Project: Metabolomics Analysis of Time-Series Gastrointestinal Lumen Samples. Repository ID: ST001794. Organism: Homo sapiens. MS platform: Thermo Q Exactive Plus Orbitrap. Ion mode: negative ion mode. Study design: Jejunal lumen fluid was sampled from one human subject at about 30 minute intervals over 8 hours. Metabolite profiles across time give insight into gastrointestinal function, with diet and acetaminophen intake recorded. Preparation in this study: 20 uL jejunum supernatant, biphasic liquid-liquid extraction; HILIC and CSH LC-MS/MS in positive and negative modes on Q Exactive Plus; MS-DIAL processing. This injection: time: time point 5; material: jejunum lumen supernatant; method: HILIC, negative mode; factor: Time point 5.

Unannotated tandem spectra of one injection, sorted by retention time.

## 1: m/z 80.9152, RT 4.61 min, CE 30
(80.9152, 100)

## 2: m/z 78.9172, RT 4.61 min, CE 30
(78.9172, 100)

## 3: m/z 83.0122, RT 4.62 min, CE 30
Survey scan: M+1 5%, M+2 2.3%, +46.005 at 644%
(55.0173, 100); (71.0122, 5); (83.0122, 100)

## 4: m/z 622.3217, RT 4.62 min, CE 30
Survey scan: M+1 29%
(74.0231, 20); (142.9969, 20); (173.0075, 6); (448.3048, 100)

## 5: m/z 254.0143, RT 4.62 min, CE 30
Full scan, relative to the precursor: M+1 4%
(61.9868, 100)

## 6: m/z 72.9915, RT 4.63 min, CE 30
(55.3536, 6); (67.4261, 7); (72.9915, 100)

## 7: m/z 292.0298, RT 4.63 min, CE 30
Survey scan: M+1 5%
(72.9915, 100); (100.0023, 66); (117.9266, 4)

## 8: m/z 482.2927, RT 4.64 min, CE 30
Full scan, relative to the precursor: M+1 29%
(50.9077, 1); (161.1971, 1); (200.2112, 2); (482.2926, 100)

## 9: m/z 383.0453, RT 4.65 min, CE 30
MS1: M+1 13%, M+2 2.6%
(85.8764, 45); (99.0074, 51); (112.9867, 76); (129.0174, 61); (142.9976, 96); (173.0085, 82); (191.0551, 85); (199.9627, 65); (199.9813, 100)

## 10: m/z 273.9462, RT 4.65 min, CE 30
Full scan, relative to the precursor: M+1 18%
(80.9152, 100)

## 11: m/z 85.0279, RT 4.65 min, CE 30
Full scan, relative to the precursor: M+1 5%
(55.0174, 100); (57.0330, 55); (63.9393, 7); (85.0279, 27)

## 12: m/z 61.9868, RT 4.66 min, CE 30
(61.9868, 100)

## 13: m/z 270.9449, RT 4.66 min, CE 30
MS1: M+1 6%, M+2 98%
(78.9172, 100)

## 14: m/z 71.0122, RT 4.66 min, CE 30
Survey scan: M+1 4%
(53.0017, 13); (68.9965, 4); (71.0122, 100)

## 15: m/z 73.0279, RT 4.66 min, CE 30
(56.2590, 100)

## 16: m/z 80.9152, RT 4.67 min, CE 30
(80.9152, 100)

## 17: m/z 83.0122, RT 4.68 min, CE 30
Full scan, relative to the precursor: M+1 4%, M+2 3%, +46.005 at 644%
(54.0375, 4); (55.0174, 92); (64.0205, 5); (75.0782, 4); (83.0123, 100)

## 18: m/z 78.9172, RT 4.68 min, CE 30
(78.9172, 100)

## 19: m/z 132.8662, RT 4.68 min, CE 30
(59.6125, 1); (71.0122, 2); (115.0025, 2); (132.8662, 100)

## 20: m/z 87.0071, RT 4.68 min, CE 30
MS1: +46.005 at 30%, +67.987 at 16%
(50.3075, 9); (56.2972, 9); (71.4239, 8); (72.9915, 11); (87.0070, 100)

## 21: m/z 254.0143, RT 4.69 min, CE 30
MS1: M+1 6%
(61.9868, 100)

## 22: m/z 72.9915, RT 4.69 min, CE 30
(53.3731, 6); (56.2288, 6); (66.3093, 6); (72.9916, 100)

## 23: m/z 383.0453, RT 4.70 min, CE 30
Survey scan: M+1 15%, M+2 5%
(99.0070, 100); (120.9052, 56); (142.9971, 55); (173.0077, 62)

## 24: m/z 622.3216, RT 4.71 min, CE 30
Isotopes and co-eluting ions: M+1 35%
(74.0231, 14); (142.9970, 16); (173.0075, 4); (448.3052, 100)

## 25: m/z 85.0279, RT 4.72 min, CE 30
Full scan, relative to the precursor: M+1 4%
(55.0174, 100); (57.0331, 57); (85.0279, 36)

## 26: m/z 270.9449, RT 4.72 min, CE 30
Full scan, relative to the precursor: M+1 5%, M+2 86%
(78.9172, 100)

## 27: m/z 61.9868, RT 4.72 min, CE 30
(61.9868, 100)

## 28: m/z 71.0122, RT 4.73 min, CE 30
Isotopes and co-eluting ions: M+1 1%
(53.0017, 12); (68.9965, 4); (71.0122, 100)

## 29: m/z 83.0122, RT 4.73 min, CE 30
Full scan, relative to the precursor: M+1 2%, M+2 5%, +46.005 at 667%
(55.0174, 100); (56.5025, 5); (70.0018, 5); (70.5868, 6); (83.0122, 100)

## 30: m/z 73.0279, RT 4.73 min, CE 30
(51.0191, 100); (62.3035, 88)

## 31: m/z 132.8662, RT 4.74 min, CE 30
(67.0284, 1); (71.0121, 1); (115.0020, 1); (132.8662, 100)

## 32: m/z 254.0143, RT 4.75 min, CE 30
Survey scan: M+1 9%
(61.9868, 100)

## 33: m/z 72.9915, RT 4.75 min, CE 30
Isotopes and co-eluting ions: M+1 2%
(55.3841, 6); (63.4636, 5); (72.9915, 100)

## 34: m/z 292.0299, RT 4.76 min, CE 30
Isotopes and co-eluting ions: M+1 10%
(72.9915, 100); (76.3907, 4); (100.0024, 66); (117.9269, 4); (198.2613, 13); (198.2827, 7)

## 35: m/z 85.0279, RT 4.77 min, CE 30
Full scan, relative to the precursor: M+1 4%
(55.0174, 100); (57.0330, 67); (61.9120, 13); (65.0825, 13); (85.0278, 17)

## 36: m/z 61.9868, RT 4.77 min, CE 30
(61.9867, 100)

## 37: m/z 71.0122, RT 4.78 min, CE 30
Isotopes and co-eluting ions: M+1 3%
(53.0017, 13); (68.9966, 4); (71.0122, 100)

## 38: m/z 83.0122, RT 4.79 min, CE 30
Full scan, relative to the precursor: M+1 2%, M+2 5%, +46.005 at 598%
(55.0174, 100); (66.9100, 7); (83.0122, 98)

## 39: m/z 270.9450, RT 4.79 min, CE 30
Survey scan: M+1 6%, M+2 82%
(78.9172, 100); (114.9004, 8)

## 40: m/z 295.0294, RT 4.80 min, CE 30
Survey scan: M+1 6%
(59.0123, 28); (79.9557, 20); (103.0021, 100)

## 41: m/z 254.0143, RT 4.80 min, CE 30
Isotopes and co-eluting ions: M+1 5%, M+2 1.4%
(61.9868, 100)

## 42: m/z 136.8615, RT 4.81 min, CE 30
(126.1163, 2); (127.9421, 2); (136.8611, 100)

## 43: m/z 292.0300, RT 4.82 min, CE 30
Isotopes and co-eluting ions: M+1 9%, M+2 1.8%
(72.9915, 100); (100.0023, 77); (200.2082, 6); (216.7588, 5)

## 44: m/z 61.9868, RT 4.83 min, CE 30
(61.9867, 100)

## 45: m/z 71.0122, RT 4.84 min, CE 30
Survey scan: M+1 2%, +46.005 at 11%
(53.0018, 13); (68.9966, 4); (71.0122, 100)

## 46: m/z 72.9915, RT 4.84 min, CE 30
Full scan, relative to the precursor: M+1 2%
(56.5407, 6); (59.6329, 6); (72.9915, 100)

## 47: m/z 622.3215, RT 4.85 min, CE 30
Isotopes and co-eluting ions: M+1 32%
(74.0231, 21); (142.9971, 22); (173.0078, 5); (448.3050, 100)

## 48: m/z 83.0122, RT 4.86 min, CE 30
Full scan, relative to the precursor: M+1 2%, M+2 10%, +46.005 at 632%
(51.4945, 12); (55.0175, 96); (57.5337, 10); (78.1817, 11); (83.0121, 100)

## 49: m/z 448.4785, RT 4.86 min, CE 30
(74.0231, 100); (386.3049, 7)

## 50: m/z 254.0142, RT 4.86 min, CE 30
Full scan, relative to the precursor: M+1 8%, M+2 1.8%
(61.9867, 100)

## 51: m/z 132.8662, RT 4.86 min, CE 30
(93.9243, 1); (115.0022, 2); (132.8662, 100)

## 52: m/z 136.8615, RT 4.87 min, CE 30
(57.0967, 2); (92.1994, 2); (123.8306, 2); (136.8611, 100)

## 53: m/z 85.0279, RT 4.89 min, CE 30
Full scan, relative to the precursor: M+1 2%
(55.0176, 100); (57.0331, 37); (85.0277, 40)

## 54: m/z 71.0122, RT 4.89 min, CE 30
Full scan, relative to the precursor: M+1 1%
(53.0017, 13); (68.9965, 3); (71.0122, 100)

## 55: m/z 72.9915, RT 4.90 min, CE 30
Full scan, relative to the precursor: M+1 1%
(52.0609, 8); (72.9914, 100)

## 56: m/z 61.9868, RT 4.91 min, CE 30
(61.9867, 100)

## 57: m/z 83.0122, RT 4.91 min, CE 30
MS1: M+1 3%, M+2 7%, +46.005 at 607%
(52.7366, 9); (55.0173, 100); (58.3166, 10); (83.0120, 83)

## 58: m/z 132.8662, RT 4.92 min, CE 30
(93.0822, 1); (115.0021, 1); (132.8662, 100)

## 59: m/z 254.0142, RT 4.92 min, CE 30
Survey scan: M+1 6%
(61.9868, 100)

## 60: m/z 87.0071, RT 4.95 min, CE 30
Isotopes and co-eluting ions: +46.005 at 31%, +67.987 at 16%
(72.9916, 9); (84.9072, 8); (87.0072, 100)

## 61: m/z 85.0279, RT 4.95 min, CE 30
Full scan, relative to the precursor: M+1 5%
(55.0174, 100); (57.0329, 46); (62.0814, 6); (85.0280, 15)

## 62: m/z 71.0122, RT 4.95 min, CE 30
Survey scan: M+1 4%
(53.0017, 14); (68.9967, 4); (71.0122, 100)

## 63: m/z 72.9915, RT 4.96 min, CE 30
(68.8425, 8); (72.9915, 100)

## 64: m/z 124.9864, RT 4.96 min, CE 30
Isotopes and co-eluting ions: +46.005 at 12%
(96.9916, 100); (124.9864, 97)

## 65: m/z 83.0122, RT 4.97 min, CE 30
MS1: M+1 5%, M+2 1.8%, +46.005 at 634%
(55.0174, 93); (71.0125, 4); (83.0122, 100)

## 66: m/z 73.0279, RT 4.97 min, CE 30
(72.9915, 100); (73.0162, 13)

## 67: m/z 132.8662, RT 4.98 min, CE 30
(71.0123, 1); (115.0024, 1); (132.8661, 100)

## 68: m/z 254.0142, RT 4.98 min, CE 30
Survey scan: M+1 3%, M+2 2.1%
(61.9868, 100)

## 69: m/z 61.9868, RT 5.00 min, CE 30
(61.9868, 100)

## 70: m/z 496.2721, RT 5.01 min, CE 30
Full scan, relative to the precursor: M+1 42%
(55.1405, 3); (124.0644, 1); (124.0752, 1); (496.2720, 100)

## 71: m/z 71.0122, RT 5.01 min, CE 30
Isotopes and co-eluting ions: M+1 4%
(53.0017, 14); (68.9966, 4); (71.0122, 100)

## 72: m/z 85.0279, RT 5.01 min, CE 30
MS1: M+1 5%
(55.0174, 100); (57.0330, 54); (85.0280, 32)

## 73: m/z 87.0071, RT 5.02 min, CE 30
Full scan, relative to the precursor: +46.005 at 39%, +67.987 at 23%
(62.9120, 6); (72.9915, 10); (76.9445, 5); (87.0072, 100)

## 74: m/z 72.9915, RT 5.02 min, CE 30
(51.3833, 9); (61.4738, 8); (72.9916, 100)

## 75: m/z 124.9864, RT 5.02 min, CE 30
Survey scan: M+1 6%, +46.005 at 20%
(50.3360, 5); (59.8775, 4); (66.8387, 4); (71.7669, 5); (81.5334, 5); (96.9915, 100); (105.5542, 4); (124.9863, 78)

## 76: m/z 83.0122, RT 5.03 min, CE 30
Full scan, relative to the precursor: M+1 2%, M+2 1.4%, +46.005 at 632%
(55.0174, 96); (77.6561, 4); (83.0122, 100)

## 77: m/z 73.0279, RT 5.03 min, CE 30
(72.9915, 100); (73.0164, 11)

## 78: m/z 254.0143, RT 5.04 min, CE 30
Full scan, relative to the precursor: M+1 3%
(61.9868, 100)

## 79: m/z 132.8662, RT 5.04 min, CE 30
(72.0047, 1); (115.0020, 2); (132.8662, 100)

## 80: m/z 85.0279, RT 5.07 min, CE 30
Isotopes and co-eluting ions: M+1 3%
(55.0173, 100); (57.0330, 41); (70.0332, 9); (85.0277, 46)

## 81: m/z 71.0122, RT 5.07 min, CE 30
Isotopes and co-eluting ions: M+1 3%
(53.0017, 12); (68.9965, 5); (71.0122, 100)

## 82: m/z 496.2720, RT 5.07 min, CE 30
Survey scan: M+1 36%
(55.1406, 3); (55.1440, 1); (124.0639, 1); (124.0750, 1); (496.2721, 100)

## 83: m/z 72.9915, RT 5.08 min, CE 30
(68.5818, 9); (72.9915, 100)

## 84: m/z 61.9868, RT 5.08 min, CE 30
(61.9867, 100)

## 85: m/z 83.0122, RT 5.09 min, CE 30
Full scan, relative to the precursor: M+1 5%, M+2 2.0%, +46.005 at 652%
(51.2580, 5); (51.3206, 5); (55.0174, 85); (83.0122, 100)

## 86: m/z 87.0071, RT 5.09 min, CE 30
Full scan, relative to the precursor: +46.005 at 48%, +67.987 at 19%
(59.0054, 11); (82.9776, 10); (87.0073, 100)

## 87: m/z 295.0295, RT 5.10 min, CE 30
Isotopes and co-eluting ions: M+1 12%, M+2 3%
(59.0123, 32); (103.0020, 100)

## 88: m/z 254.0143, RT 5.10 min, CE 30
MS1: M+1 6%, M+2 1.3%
(61.9868, 100)

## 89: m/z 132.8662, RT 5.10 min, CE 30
(71.0123, 6); (115.0021, 7); (132.8662, 100)

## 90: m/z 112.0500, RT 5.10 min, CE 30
(54.1664, 1); (84.0155, 11); (112.0499, 100)

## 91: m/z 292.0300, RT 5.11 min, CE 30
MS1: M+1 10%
(57.2734, 4); (72.9914, 100); (77.4434, 4); (94.2947, 4); (100.0023, 62); (117.9273, 5); (203.3236, 5)
